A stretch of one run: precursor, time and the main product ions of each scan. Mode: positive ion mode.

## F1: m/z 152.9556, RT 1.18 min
106.9973, 57%
130.0824, 49%
134.9415, 100%
142.9572, 12%

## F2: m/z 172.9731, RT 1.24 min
88.9102, 24%
104.9036, 33%
116.9400, 52%
120.9507, 32%
124.0101, 23%
128.9838, 24%
134.9412, 34%
135.9422, 33%
138.9588, 55%
139.9487, 23%
148.9489, 28%
156.9612, 100%
156.9977, 32%
157.0949, 33%
166.9539, 28%

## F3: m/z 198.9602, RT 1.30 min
101.9506, 34%
116.9374, 30%
119.0887, 36%
120.9442, 30%
122.9574, 31%
128.9680, 25%
137.9991, 30%
138.9535, 87%
140.8969, 6%
140.9631, 7%
156.9632, 100%
157.9565, 37%
157.9794, 33%
158.0720, 32%
158.9566, 33%
159.1524, 19%
165.0743, 25%
170.9066, 26%
174.9730, 65%
175.0608, 18%
175.9810, 29%
176.9725, 36%
190.9038, 25%

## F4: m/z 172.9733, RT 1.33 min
97.0650, 32%
116.9314, 42%
118.9193, 28%
120.9426, 43%
134.9439, 27%
138.0551, 18%
138.8748, 27%
138.9547, 37%
139.0320, 7%
140.0759, 16%
148.9538, 34%
151.0086, 30%
152.9528, 23%
156.9619, 100%

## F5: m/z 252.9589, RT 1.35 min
47.9908, 38%
94.0320, 40%
115.9923, 12%
117.9619, 40%
120.9572, 37%
130.9441, 40%
134.9439, 28%
138.9710, 31%
152.9493, 34%
160.9122, 24%
196.9120, 25%
198.9209, 56%
199.9342, 32%
200.9232, 25%
200.9514, 33%
203.9276, 31%
208.9318, 27%
212.9120, 31%
216.9335, 100%
217.0881, 8%
218.8864, 33%
234.9477, 61%
235.9462, 28%
236.1788, 20%
236.9533, 21%

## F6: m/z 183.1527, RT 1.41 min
97.9590, 23%
98.9593, 23%
100.9582, 30%
101.9505, 28%
104.0634, 35%
104.9607, 42%
114.9549, 50%
115.9714, 31%
116.9718, 100%
117.9337, 23%
118.9409, 25%
120.9572, 21%
120.9769, 27%
121.0820, 24%
122.9794, 19%
124.0211, 29%
126.9680, 33%
130.9509, 19%
132.9812, 34%
133.9791, 83%
136.9768, 29%
137.9475, 28%
138.9534, 33%
138.9630, 43%
140.9842, 17%
141.9524, 29%
143.8940, 25%
143.9847, 28%
146.9710, 26%
148.9608, 16%
155.9719, 29%
156.9678, 27%
160.9222, 14%
165.0715, 26%
173.0021, 25%
174.9816, 29%

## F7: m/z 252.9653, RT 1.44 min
112.9938, 24%
135.0480, 28%
144.9105, 41%
146.9928, 35%
156.9769, 35%
161.1395, 32%
168.9710, 28%
173.9249, 25%
174.9870, 31%
176.9009, 26%
180.9314, 31%
198.9272, 64%
198.9315, 74%
199.9199, 28%
200.9320, 76%
208.9174, 34%
212.1518, 30%
216.9393, 100%
217.0940, 12%
217.9245, 28%
217.9347, 27%
218.8835, 24%
218.9424, 28%
234.9524, 98%
234.9814, 63%
235.0974, 23%
235.9495, 59%
236.9043, 24%
236.9449, 26%
250.9279, 25%

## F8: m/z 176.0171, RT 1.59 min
90.9770, 23%
94.8948, 25%
106.9665, 21%
106.9926, 28%
107.1106, 22%
111.0118, 18%
115.9666, 28%
116.9782, 17%
118.9649, 9%
120.9577, 29%
121.0755, 20%
122.9463, 19%
130.0075, 15%
133.9792, 24%
134.9432, 38%
135.9306, 21%
138.9520, 40%
140.0100, 11%
140.9559, 22%
150.0123, 23%
150.0903, 7%
152.9444, 21%
156.9624, 100%
158.9715, 22%
163.9586, 22%
168.9658, 18%

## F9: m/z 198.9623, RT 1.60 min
96.9316, 39%
106.9962, 41%
108.9953, 32%
113.9436, 39%
116.9287, 36%
117.0622, 28%
120.9409, 61%
136.9768, 22%
138.9538, 66%
139.9511, 61%
140.9613, 77%
144.1639, 11%
148.9489, 41%
152.9542, 41%
155.8825, 14%
156.9639, 83%
166.9585, 34%
167.9299, 41%
168.0667, 32%
168.9244, 32%
169.9659, 41%
174.9718, 100%
175.9731, 31%
176.9486, 34%
176.9815, 45%
178.9291, 43%
179.0596, 45%
194.9424, 30%

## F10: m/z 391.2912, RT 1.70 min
149.0235, 100%
150.0318, 39%
167.0850, 44%
203.9134, 45%
211.9402, 61%
246.9898, 37%
261.9226, 49%
279.8448, 23%
282.8795, 36%
284.8747, 46%
284.9587, 35%
287.3390, 39%
309.8128, 33%
329.8352, 30%
332.8603, 34%
354.8838, 44%
361.2749, 27%

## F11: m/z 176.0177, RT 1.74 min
83.1006, 15%
88.9533, 23%
88.9833, 30%
106.9602, 25%
115.9622, 12%
116.9760, 35%
117.0599, 23%
120.9549, 19%
122.9506, 15%
132.0944, 15%
134.9461, 18%
136.9371, 18%
136.9790, 5%
138.9518, 29%
140.9575, 18%
141.9713, 33%
144.9607, 24%
156.9644, 100%
158.9656, 14%
172.2045, 30%

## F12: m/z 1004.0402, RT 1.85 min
295.1476, 15%
765.4044, 6%
781.5839, 8%
782.9645, 15%
785.4112, 8%
807.9883, 12%
822.5248, 8%
838.4351, 15%
877.5802, 12%
932.6981, 11%
933.0142, 5%
944.0026, 100%
944.0564, 8%
944.8026, 7%
944.9671, 16%
945.2248, 5%

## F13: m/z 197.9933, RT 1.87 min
79.8704, 12%
116.9739, 26%
120.9506, 31%
138.9533, 55%
139.9628, 17%
140.9535, 22%
152.9530, 26%
156.9636, 100%
158.9718, 27%
160.9192, 16%
174.9742, 32%
177.9958, 18%
180.9474, 14%
192.9827, 22%
193.9848, 16%

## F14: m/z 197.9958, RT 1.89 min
100.9562, 20%
103.1154, 30%
104.9995, 19%
106.9971, 23%
116.9299, 22%
120.9616, 25%
122.0761, 20%
122.9484, 21%
126.0330, 22%
129.9621, 6%
134.9462, 19%
136.9791, 25%
138.9559, 42%
139.9510, 24%
141.0717, 17%
156.9618, 28%
157.9779, 21%
158.9618, 20%
165.0307, 16%
169.0770, 23%
174.9753, 100%
175.9677, 26%
176.9777, 29%
194.9813, 26%

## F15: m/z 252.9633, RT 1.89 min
115.9644, 21%
117.9943, 23%
132.9009, 26%
134.9439, 20%
137.0910, 35%
140.0665, 28%
144.9272, 28%
147.0844, 28%
158.0944, 27%
160.0146, 11%
174.9764, 24%
183.9341, 24%
191.9748, 6%
198.9300, 100%
199.9258, 20%
204.9492, 28%
216.0863, 34%
216.9411, 49%
217.8658, 23%
218.8890, 21%
218.9323, 22%
234.9511, 75%
235.9526, 31%
236.8706, 18%

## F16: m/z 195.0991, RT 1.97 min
116.9266, 29%
121.0361, 11%
134.9441, 100%
138.9545, 72%
139.0438, 11%
142.0142, 19%
146.9760, 34%
153.0208, 44%
158.9164, 34%
174.9705, 82%
176.9752, 35%
177.1049, 28%
177.9296, 30%
180.1052, 24%

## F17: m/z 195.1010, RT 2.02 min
116.9373, 33%
120.9507, 32%
138.9512, 100%
152.9518, 25%
154.0071, 48%
156.9650, 77%
174.9711, 31%

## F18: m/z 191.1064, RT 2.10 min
97.9906, 47%
98.9386, 15%
99.0435, 73%
101.9404, 56%
103.9538, 35%
105.9519, 32%
116.9318, 100%
116.9631, 34%
127.0314, 44%
127.9010, 45%
131.9869, 43%
132.1333, 19%
133.9561, 35%
134.0644, 57%
136.0280, 36%
140.9983, 15%
146.9371, 54%
150.9815, 49%
152.9517, 53%
154.0366, 44%

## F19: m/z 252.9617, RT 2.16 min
89.9718, 17%
109.0660, 10%
131.0307, 15%
134.9347, 14%
140.9181, 13%
141.0221, 15%
147.9184, 15%
155.9173, 7%
156.9454, 11%
158.9314, 13%
164.9617, 14%
166.0781, 11%
180.9234, 12%
184.9667, 14%
185.0182, 17%
186.9398, 10%
192.0411, 16%
196.9149, 17%
198.9315, 27%
199.9315, 14%
200.9312, 14%
209.0009, 15%
216.9184, 17%
216.9457, 21%
217.9423, 13%
218.9483, 18%
222.9599, 6%
232.8840, 14%
234.9495, 100%
235.9526, 15%
236.9366, 14%
237.9409, 15%

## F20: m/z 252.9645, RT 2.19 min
96.0851, 21%
97.0670, 19%
116.9310, 22%
121.0252, 28%
132.0443, 24%
134.9417, 16%
140.9135, 21%
149.0924, 21%
165.9013, 21%
165.9603, 8%
168.9323, 24%
170.9352, 21%
173.9329, 25%
177.9004, 16%
180.9264, 25%
184.9398, 24%
191.9419, 24%
196.9233, 16%
198.9312, 100%
199.0349, 7%
199.9316, 30%
205.1147, 27%
208.9262, 32%
214.9528, 19%
216.9417, 49%
217.9430, 50%
218.9442, 22%
230.9323, 28%
234.9511, 48%
235.0944, 8%
235.9527, 42%
237.2753, 8%
243.1174, 6%

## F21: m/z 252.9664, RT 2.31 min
48.0598, 26%
93.8950, 35%
121.0995, 26%
131.0102, 29%
152.8582, 6%
160.0020, 17%
164.9259, 26%
166.0524, 21%
173.9301, 39%
180.9152, 35%
182.9825, 27%
183.9152, 28%
198.9334, 100%
200.9142, 31%
216.9408, 73%
217.9422, 31%
218.9541, 54%
234.9517, 35%
235.0210, 7%
235.0698, 19%
236.9502, 25%
241.9548, 25%

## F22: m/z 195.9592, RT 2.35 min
116.9276, 42%
120.0681, 45%
120.8960, 29%
120.9540, 34%
134.9486, 49%
138.9171, 32%
138.9585, 44%
154.9844, 40%
156.9630, 75%
158.9716, 40%
159.0796, 40%
168.9194, 30%
174.9775, 100%
175.0292, 34%
183.9478, 57%
189.1534, 22%

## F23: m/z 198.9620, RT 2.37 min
86.0990, 15%
111.8880, 24%
116.9288, 18%
120.9562, 26%
121.9861, 14%
136.9792, 38%
138.8913, 34%
138.9532, 64%
139.9526, 47%
140.9607, 29%
147.9773, 26%
156.9656, 100%
157.9619, 22%
158.9655, 23%
168.9581, 23%
169.0771, 22%
170.8805, 25%
170.9690, 18%
174.9709, 79%
174.9930, 20%
176.9765, 27%
179.9743, 25%
181.0064, 15%
188.9398, 19%
188.9839, 31%
192.9855, 25%
195.0592, 33%

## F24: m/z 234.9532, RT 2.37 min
113.9628, 35%
120.9507, 30%
122.9684, 29%
125.0652, 41%
128.9793, 22%
150.9646, 28%
152.9518, 34%
153.0355, 16%
155.9000, 20%
157.0153, 39%
161.9617, 38%
162.9358, 32%
182.8884, 38%
184.8829, 4%
185.9045, 53%
198.9235, 27%
200.9177, 37%
200.9459, 37%
202.9540, 32%
216.9407, 100%
218.9484, 15%
221.1716, 12%

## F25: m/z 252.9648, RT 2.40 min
100.9922, 24%
120.9485, 23%
138.9673, 54%
139.0507, 29%
147.9305, 31%
152.9099, 25%
176.9300, 23%
180.9310, 19%
183.9125, 23%
187.9998, 23%
189.8025, 6%
198.9295, 100%
199.9169, 26%
200.9486, 39%
205.9077, 29%
211.9721, 25%
216.9414, 55%
230.9381, 30%
234.9495, 90%
235.9525, 22%
235.9770, 12%
236.9502, 63%

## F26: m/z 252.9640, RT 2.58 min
98.9783, 43%
113.0150, 41%
116.9309, 41%
136.9046, 54%
148.9732, 47%
165.9012, 33%
166.9565, 43%
168.9787, 35%
176.8983, 52%
183.9126, 28%
184.9153, 42%
187.9180, 31%
193.8990, 41%
196.9372, 28%
198.9112, 40%
198.9372, 92%
199.9286, 42%
200.9233, 34%
216.9338, 88%
216.9679, 48%
218.9382, 43%
226.0883, 34%
234.9492, 100%
236.9488, 32%

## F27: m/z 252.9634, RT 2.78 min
107.0919, 27%
130.0141, 46%
133.0706, 37%
134.9437, 24%
136.9161, 40%
153.9674, 40%
168.9992, 39%
176.9378, 37%
198.9318, 80%
199.9650, 18%
200.9220, 39%
207.9488, 43%
216.9424, 92%
217.9411, 39%
218.9392, 8%
219.8619, 17%
232.9657, 17%
234.9484, 100%
236.9366, 39%

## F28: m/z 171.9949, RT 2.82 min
92.9005, 35%
100.9501, 30%
110.0074, 32%
116.9299, 69%
120.9583, 79%
134.9390, 43%
136.9440, 39%
138.9488, 100%
144.9822, 50%
152.9541, 30%
156.9600, 58%
164.9768, 30%

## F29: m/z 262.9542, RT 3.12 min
116.9330, 41%
142.9382, 46%
144.0899, 37%
159.0342, 36%
166.9642, 27%
179.0010, 34%
180.9127, 51%
182.9637, 35%
184.8341, 33%
197.0154, 47%
198.9336, 37%
200.9261, 13%
204.8666, 26%
213.9034, 34%
216.9385, 43%
230.9623, 36%
231.2649, 14%
231.9646, 37%
234.9559, 100%
244.9422, 23%
245.9338, 36%

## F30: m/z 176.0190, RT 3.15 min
106.9953, 62%
107.0343, 9%
116.9745, 70%
122.9484, 30%
125.0005, 36%
130.1181, 30%
130.9372, 30%
132.9582, 23%
133.0110, 33%
138.9169, 43%
138.9572, 46%
139.9439, 28%
140.9605, 22%
150.9546, 27%
156.9642, 100%
158.9703, 64%
161.0660, 36%
161.0863, 7%
164.0680, 4%
168.9708, 20%

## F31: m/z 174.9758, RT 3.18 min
106.9912, 28%
116.9762, 31%
120.9267, 29%
120.9596, 36%
122.9508, 26%
128.9613, 30%
138.9596, 56%
139.9512, 19%
140.9489, 30%
140.9643, 28%
154.9695, 12%
156.9630, 100%
157.9619, 29%
174.9727, 90%

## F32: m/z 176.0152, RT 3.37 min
94.9045, 26%
106.9603, 46%
116.9309, 49%
120.9551, 57%
122.9441, 37%
137.0490, 6%
138.9509, 100%
140.9477, 43%
140.9643, 53%
156.9684, 48%
157.0801, 15%
157.9618, 58%
158.9607, 53%
170.9611, 27%

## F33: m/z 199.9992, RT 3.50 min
87.0434, 36%
99.0257, 42%
100.0285, 57%
101.9345, 34%
107.0467, 43%
116.9330, 51%
116.9782, 12%
120.9533, 72%
122.9504, 39%
131.0534, 38%
134.9405, 47%
135.9445, 59%
138.9685, 37%
140.9582, 59%
141.9809, 28%
156.9665, 44%
157.1374, 17%
158.9664, 53%
171.1016, 33%
174.9753, 100%
176.9861, 48%
177.9640, 22%
178.9876, 46%

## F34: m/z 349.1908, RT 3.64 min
125.0583, 69%
130.0959, 62%
136.0767, 71%
163.1185, 73%
167.0051, 24%
168.9941, 82%
180.9607, 100%
181.1079, 75%
199.1524, 69%
237.1860, 98%
246.0522, 38%
259.9292, 82%
267.1015, 58%
267.1568, 69%
270.0991, 84%
274.9024, 51%
277.8936, 80%
295.9275, 20%
305.8179, 93%
344.8694, 35%
347.1610, 49%

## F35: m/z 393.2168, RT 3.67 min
130.1118, 39%
141.1497, 38%
149.0215, 100%
150.0244, 37%
166.0524, 27%
187.1112, 34%
209.1130, 36%
219.1401, 31%
226.9449, 35%
240.9373, 41%
244.1640, 50%
248.0544, 31%
273.0314, 33%
286.8736, 30%
297.8996, 39%
299.9160, 34%
306.9398, 53%
316.9190, 47%
327.8897, 33%
354.8912, 67%
360.8022, 16%
390.3104, 35%

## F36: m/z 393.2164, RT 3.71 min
149.0238, 100%
171.0364, 42%
196.0748, 36%
196.9593, 46%
205.1343, 37%
208.7533, 38%
209.2510, 34%
209.7638, 25%
227.8842, 50%
235.9431, 40%
243.1232, 45%
256.3127, 30%
279.0827, 30%
279.1292, 39%
279.1924, 55%
293.0687, 41%
304.8893, 35%
305.1083, 32%
305.8875, 31%
324.9553, 38%
333.8521, 30%
340.1253, 31%
355.2435, 33%
358.8915, 35%
360.8284, 39%
361.1385, 14%
371.7489, 6%
376.1866, 22%
378.2856, 48%
391.1638, 40%
391.2032, 29%

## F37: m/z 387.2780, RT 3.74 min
133.0866, 29%
139.0341, 15%
149.0191, 6%
166.0778, 24%
178.1178, 18%
191.0464, 18%
197.0402, 25%
205.1304, 100%
206.1302, 17%
221.0439, 25%
229.0181, 15%
230.1581, 9%
242.1186, 20%
255.9049, 28%
257.2279, 7%
261.9577, 23%
267.8435, 30%
267.9249, 24%
281.8257, 20%
281.9293, 20%
307.2394, 5%
308.2275, 10%
318.8846, 13%
319.3894, 22%
323.8797, 14%
331.1808, 5%
331.7714, 12%
332.9398, 19%
336.8552, 15%
347.0719, 19%
351.8491, 23%
361.2026, 24%
361.2367, 12%
364.9305, 12%

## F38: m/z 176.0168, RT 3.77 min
92.0984, 5%
98.9781, 30%
112.0710, 16%
116.9285, 28%
120.9527, 32%
124.9737, 34%
128.9678, 39%
131.0123, 30%
133.9767, 44%
134.9472, 57%
138.9490, 44%
138.9590, 56%
139.9344, 39%
139.9579, 45%
140.9462, 39%
156.9591, 100%
158.9684, 46%
159.8734, 51%
165.0228, 40%
173.9640, 17%

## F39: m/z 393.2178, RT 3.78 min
149.0239, 69%
149.1917, 14%
150.0267, 50%
151.0279, 24%
151.1037, 18%
163.0321, 40%
173.0098, 31%
175.0920, 31%
178.1152, 44%
183.0442, 14%
184.0743, 45%
204.9091, 42%
205.1286, 34%
225.0418, 38%
229.0724, 27%
255.8731, 47%
264.9038, 34%
265.0497, 32%
270.8454, 27%
275.3415, 28%
280.0577, 43%
284.9887, 36%
286.8734, 25%
298.8964, 38%
305.8352, 35%
307.8888, 32%
309.1543, 41%
309.9141, 22%
310.1875, 37%
315.9097, 48%
316.3238, 37%
335.0495, 30%
336.8626, 33%
349.1441, 21%
378.8799, 31%
393.2125, 100%

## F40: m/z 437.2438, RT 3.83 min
110.0679, 100%
129.1079, 85%
136.0836, 19%
189.0872, 70%
212.1457, 54%
215.0836, 95%
264.1107, 61%
277.0680, 22%
279.2223, 56%
309.2382, 58%
311.0854, 42%
321.0456, 51%
325.2530, 75%
337.3120, 32%
347.1461, 17%
349.1849, 59%
352.8915, 59%
354.8758, 49%
359.1705, 51%
359.2271, 32%
362.2853, 47%
365.1434, 66%
367.0894, 54%
375.2027, 41%
383.1747, 22%
390.7151, 63%
396.1946, 53%
423.3537, 95%
435.1758, 47%
435.2298, 64%
435.2672, 20%

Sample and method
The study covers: Acropora, Porites
MS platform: maXis
Study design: Coral holobionts on remote reef islands were sampled along transects across the interface with competing algae or other corals. Samples A to E run from coral, through the interaction zone, into the competitor. The study tests how self versus non-self interactions change the coral metabolome.
Sample: transect sample: D; extract: 70% methanol; method: maXis qTOF positive mode; material: coral or algae tissue disc; setting: Flint island
Study: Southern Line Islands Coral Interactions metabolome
